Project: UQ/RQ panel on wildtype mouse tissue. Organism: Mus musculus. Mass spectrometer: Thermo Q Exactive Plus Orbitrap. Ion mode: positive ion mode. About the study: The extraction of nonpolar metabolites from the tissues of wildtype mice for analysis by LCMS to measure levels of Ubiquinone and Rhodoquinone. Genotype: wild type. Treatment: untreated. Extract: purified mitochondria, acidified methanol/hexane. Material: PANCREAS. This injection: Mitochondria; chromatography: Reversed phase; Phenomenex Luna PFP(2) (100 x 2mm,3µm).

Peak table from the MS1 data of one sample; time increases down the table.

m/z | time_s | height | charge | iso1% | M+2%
779.587 | 615 | 2.7e4 | - | - | -
820.564 | 616 | 2.2e4 | - | - | -
930.622 | 616 | 2.5e4 | - | - | -
882.622 | 616 | 3.2e4 | - | - | -
850.501 | 616 | 2.2e4 | - | - | -
989.473 | 616 | 2.4e4 | - | - | -
927.756 | 616 | 3.9e4 | - | - | -
967.378 | 616 | 2.3e4 | - | - | -
822.604 | 616 | 2.8e4 | - | - | -
708.509 | 617 | 2.8e4 | - | - | -
875.475 | 617 | 3.0e4 | - | - | -
834.240 | 617 | 2.2e4 | - | - | -
928.605 | 617 | 4.1e4 | - | - | -
854.582 | 617 | 3.5e4 | - | - | -
846.633 | 617 | 2.9e4 | - | - | -
607.563 | 617 | 2.9e4 | - | - | -
907.596 | 617 | 5.3e4 | - | - | -
908.628 | 618 | 2.8e4 | - | - | -
798.600 | 618 | 2.8e4 | - | - | -
930.597 | 618 | 2.2e4 | - | - | -
821.538 | 618 | 2.1e4 | - | - | -
892.650 | 618 | 3.3e4 | - | - | -
731.588 | 618 | 2.3e4 | - | - | -
864.582 | 619 | 3.9e4 | - | - | -
813.671 | 619 | 3.1e4 | - | - | -
874.739 | 619 | 3.7e4 | - | - | -
852.546 | 619 | 2.6e4 | - | - | -
607.564 | 619 | 2.6e4 | - | - | -
820.585 | 619 | 2.2e4 | - | - | -
800.675 | 619 | 2.2e4 | - | - | -
879.575 | 620 | 2.3e4 | - | - | -
835.622 | 620 | 5.2e4 | - | - | -
828.547 | 620 | 4.1e4 | - | - | -
774.551 | 620 | 5.6e4 | - | - | -
928.583 | 620 | 4.2e4 | - | - | -
842.677 | 620 | 2.3e4 | - | - | -
930.621 | 621 | 2.3e4 | - | - | -
907.626 | 621 | 5.8e4 | - | - | -
864.587 | 621 | 3.7e4 | - | - | -
852.554 | 621 | 2.5e4 | 1 | 70 | -
